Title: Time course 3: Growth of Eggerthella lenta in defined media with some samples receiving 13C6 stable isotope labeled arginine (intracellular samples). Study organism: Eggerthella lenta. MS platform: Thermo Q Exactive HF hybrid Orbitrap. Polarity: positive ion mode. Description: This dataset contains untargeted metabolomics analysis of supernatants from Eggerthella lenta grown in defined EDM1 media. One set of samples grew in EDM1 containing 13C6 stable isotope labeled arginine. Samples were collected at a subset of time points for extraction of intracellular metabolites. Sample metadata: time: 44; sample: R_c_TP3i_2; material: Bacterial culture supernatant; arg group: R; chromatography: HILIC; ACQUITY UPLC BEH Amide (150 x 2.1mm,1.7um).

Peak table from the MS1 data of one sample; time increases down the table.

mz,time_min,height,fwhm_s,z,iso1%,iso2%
184.0719,8.24,4.7e4,3,-,-,-
118.0701,8.24,4.2e4,14,-,-,-
215.0112,8.24,4.0e4,6,-,-,-
165.0637,8.24,3.8e4,6,-,-,-
271.9619,8.24,3.5e4,7,-,-,-
128.1183,8.25,1.4e5,46,-,-,-
196.1201,8.25,6.0e4,5,-,-,-
90.0551,8.26,3.6e5,6,-,-,-
214.0335,8.26,2.8e5,6,-,-,-
70.0652,8.26,2.1e5,5,-,-,-
88.0757,8.26,2.1e5,9,-,-,-
214.1505,8.26,1.7e5,5,-,-,-
197.1681,8.26,8.0e4,8,-,-,-
148.0428,8.27,9.2e4,4,-,-,-
214.1397,8.27,6.2e4,8,-,-,-
228.2333,8.28,4.1e4,5,-,-,-
106.0498,8.28,4.0e4,5,-,-,-
215.1051,8.29,9.3e4,14,-,-,-
304.8939,8.29,4.3e4,4,-,-,-
214.0416,8.29,4.0e4,6,-,-,-
140.1433,8.29,4.0e4,3,-,-,-
95.0492,8.30,2.7e5,5,-,-,-
92.0369,8.30,1.7e5,4,-,-,-
76.0393,8.30,6.1e4,3,-,-,-
196.1513,8.30,5.4e4,15,-,-,-
233.1066,8.30,4.1e4,11,-,-,-
172.9566,8.30,4.0e4,18,-,-,-
88.0215,8.30,3.6e4,21,-,-,-
196.2180,8.31,4.8e4,5,-,-,-
158.0212,8.31,4.5e4,7,-,-,-
197.1675,8.33,7.6e4,5,-,-,-
197.9467,8.33,6.7e4,4,-,-,-
120.0033,8.33,5.0e4,5,-,-,-
215.1501,8.33,3.9e4,5,-,-,-
228.2322,8.33,3.9e4,19,-,-,-
105.0448,8.35,2.0e5,33,-,-,-
90.0550,8.36,4.7e5,10,1,4,-
75.0999,8.36,2.4e5,4,-,-,-
196.1657,8.37,3.1e5,13,-,-,-
214.1459,8.37,3.0e5,8,-,-,-
88.0758,8.37,1.9e5,4,-,-,-
214.0357,8.37,1.9e5,5,-,-,-
100.1121,8.37,1.6e5,26,-,-,-
214.1190,8.37,9.6e4,15,-,-,-
107.9668,8.37,7.4e4,18,-,-,-
196.2202,8.37,6.2e4,12,-,-,-
164.9301,8.37,5.8e4,17,-,-,-
103.9556,8.37,5.5e4,5,-,-,-
277.9104,8.37,5.0e4,20,-,-,-
158.0192,8.37,5.0e4,12,-,-,-
78.0422,8.37,5.0e4,9,-,-,-
121.9662,8.37,4.7e4,4,-,-,-
105.9539,8.37,3.9e4,4,-,-,-
182.1656,8.37,3.6e4,24,-,-,-
196.9433,8.37,3.6e4,12,-,-,-
70.0652,8.38,2.2e5,6,-,-,-
214.0532,8.38,9.2e4,13,-,-,-
197.1681,8.38,8.0e4,7,-,-,-
140.9959,8.38,7.6e4,101,-,-,-
196.1836,8.38,7.6e4,11,-,-,-
365.1059,8.38,5.3e4,4,-,-,-
198.1769,8.39,2.7e5,16,-,-,-
122.0965,8.39,1.0e5,53,-,-,-
213.2074,8.39,9.5e4,11,-,-,-
214.9775,8.39,8.9e4,11,-,-,-
214.0465,8.39,7.2e4,8,-,-,-
247.1409,8.39,6.8e4,5,-,-,-
159.0265,8.39,4.4e4,11,-,-,-
166.0977,8.39,3.8e4,17,-,-,-
92.0370,8.41,1.8e5,11,-,-,-
214.0597,8.41,1.2e5,13,-,-,-
90.9767,8.41,7.3e4,17,-,-,-
139.0503,8.41,4.0e4,12,-,-,-
215.0352,8.41,3.7e4,4,-,-,-
179.0643,8.41,3.4e4,9,-,-,-
114.0915,8.42,3.4e5,49,-,-,-
95.0492,8.42,2.6e5,4,-,-,-
215.0806,8.42,9.2e4,12,-,-,-
231.1029,8.42,8.7e4,103,-,-,-
119.0855,8.42,5.7e4,3,-,-,-
199.9754,8.42,5.2e4,18,-,-,-
195.1229,8.43,4.7e4,17,-,-,-
196.1525,8.44,6.0e4,9,-,-,-
60.0446,8.45,3.3e5,19,-,-,-
214.9719,8.45,1.9e5,9,-,-,-
213.2129,8.45,1.7e5,9,-,-,-
198.1814,8.45,1.6e5,17,-,-,-
214.0415,8.45,4.6e4,10,-,-,-
214.0565,8.46,8.6e4,3,-,-,-
106.0497,8.46,4.5e4,6,-,-,-
75.0999,8.47,2.1e5,3,-,-,-
213.9758,8.47,5.2e4,9,-,-,-
95.0492,8.48,2.8e5,4,-,-,-
136.0619,8.48,1.7e5,79,-,-,-
97.9688,8.48,1.4e5,22,-,-,-
196.1560,8.48,8.4e4,12,-,-,-
214.1294,8.48,6.7e4,6,-,-,-
90.0550,8.49,4.7e5,6,-,-,-
70.0652,8.49,2.5e5,5,-,-,-
198.1768,8.49,2.4e5,8,-,-,-
214.0285,8.49,2.0e5,9,-,-,-
209.0922,8.49,3.9e4,38,-,-,-
166.0534,8.50,4.3e5,4,1,5,-
60.0446,8.50,3.3e5,3,-,-,-
214.1476,8.50,3.2e5,13,-,-,-
114.0663,8.50,1.3e5,50,-,-,-
188.0349,8.50,6.6e4,3,-,-,-
196.2201,8.50,6.5e4,15,-,-,-
132.1045,8.50,6.2e4,11,-,-,-
219.0480,8.50,5.5e4,28,-,-,-
214.1324,8.50,4.8e4,10,-,-,-
197.1676,8.51,8.3e4,16,-,-,-
288.1964,8.51,3.4e4,9,-,-,-
218.1252,8.52,2.7e5,3,-,-,-
95.0492,8.52,2.6e5,2,-,-,-
119.0693,8.52,2.5e5,6,-,-,-
304.8940,8.52,7.1e4,13,-,-,-
209.9459,8.52,4.7e4,16,-,-,-
118.0701,8.52,3.6e4,11,-,-,-
130.0864,8.53,2.0e5,79,-,-,-
223.9880,8.53,8.8e4,82,-,-,-
139.0503,8.53,6.2e4,16,-,-,-
193.9299,8.53,5.2e4,12,-,-,-
182.1904,8.53,5.1e4,20,-,-,-
220.8916,8.53,4.4e4,16,-,-,-
196.1176,8.54,5.2e4,4,-,-,-
215.1512,8.54,3.9e4,20,-,-,-
239.1495,8.54,3.7e4,12,-,-,-
60.0446,8.56,4.9e5,3,-,-,-
196.1782,8.56,1.6e5,7,-,-,-
214.2038,8.56,5.6e4,30,-,-,-
227.2196,8.56,3.5e4,8,-,-,-
100.1121,8.57,1.5e5,15,-,-,-
196.1898,8.57,3.9e4,11,-,-,-
206.0668,8.57,3.6e4,19,-,-,-
90.0550,8.58,4.9e5,5,-,-,-
258.1103,8.58,3.5e5,3,-,-,-
150.0139,8.58,3.1e5,6,-,-,-
196.1799,8.58,1.7e5,14,-,-,-
213.2073,8.58,7.9e4,8,-,-,-
147.0766,8.58,5.2e4,3,-,-,-
225.2053,8.58,3.9e4,18,-,-,-
274.2742,8.58,3.9e4,8,-,-,-
213.9655,8.58,3.8e4,6,-,-,-
128.0319,8.60,3.4e5,3,-,-,-
121.0875,8.60,1.9e5,2,-,-,-
176.1032,8.60,1.0e5,4,-,-,-
370.0544,8.60,7.5e4,2,-,-,-
414.0186,8.60,6.2e4,4,-,-,-
119.0856,8.60,5.8e4,11,-,-,-
267.0122,8.60,4.7e4,2,-,-,-
164.0932,8.60,3.9e4,2,-,-,-
265.0121,8.61,3.0e5,4,-,-,-
286.9937,8.61,1.9e5,4,-,-,-
138.1141,8.61,1.9e5,4,-,-,-
122.0813,8.61,1.8e5,5,-,-,-
182.1235,8.61,1.8e5,4,-,-,-
205.9746,8.61,1.4e5,6,-,-,-
181.1200,8.61,1.1e5,4,-,-,-
200.9963,8.61,8.9e4,5,-,-,-
369.0465,8.61,8.8e4,3,-,-,-
156.0768,8.61,7.9e4,4,-,-,-
257.9466,8.61,7.8e4,5,-,-,-
279.9279,8.61,7.7e4,6,-,-,-
204.1049,8.61,6.7e4,6,-,-,-
391.0286,8.61,6.1e4,2,-,-,-
372.0551,8.61,5.2e4,2,-,-,-
451.0523,8.61,5.2e4,3,-,-,-
175.1191,8.61,5.1e4,2,-,-,-
473.0345,8.61,5.0e4,2,-,-,-
159.0765,8.61,4.8e4,2,-,-,-
556.0953,8.61,4.0e4,2,-,-,-
394.0370,8.61,3.9e4,2,-,-,-
288.9941,8.61,3.7e4,2,-,-,-
107.0472,8.61,3.4e4,2,-,-,-
120.1035,8.62,3.3e5,34,-,-,-
346.0096,8.62,1.7e5,6,-,-,-
264.0045,8.62,9.8e4,4,-,-,-
214.1225,8.62,6.0e4,4,-,-,-
196.1512,8.62,5.0e4,8,-,-,-
250.1777,8.62,4.8e4,9,-,-,-
198.1236,8.62,4.3e4,16,-,-,-
207.9758,8.62,3.8e4,4,-,-,-
165.0637,8.62,3.7e4,9,-,-,-
214.0293,8.62,2.6e5,2,-,-,-
214.1441,8.62,2.6e5,4,-,-,-
215.1031,8.62,8.7e4,7,-,-,-
218.0843,8.62,4.0e4,50,-,-,-
143.1180,8.62,3.8e4,34,-,-,-
156.1021,8.62,3.5e4,4,-,-,-
70.0652,8.63,1.9e5,3,-,-,-
227.9568,8.65,1.2e5,8,-,-,-
214.1262,8.65,6.7e4,21,-,-,-
159.0266,8.65,4.6e4,7,-,-,-
214.0333,8.66,3.1e5,9,1,13,-
228.2328,8.67,3.9e4,8,-,-,-
90.0550,8.68,4.7e5,4,-,-,-
214.1499,8.68,2.4e5,5,-,-,-
196.1202,8.68,6.7e4,8,-,-,-
142.0978,8.68,4.4e4,3,-,-,-
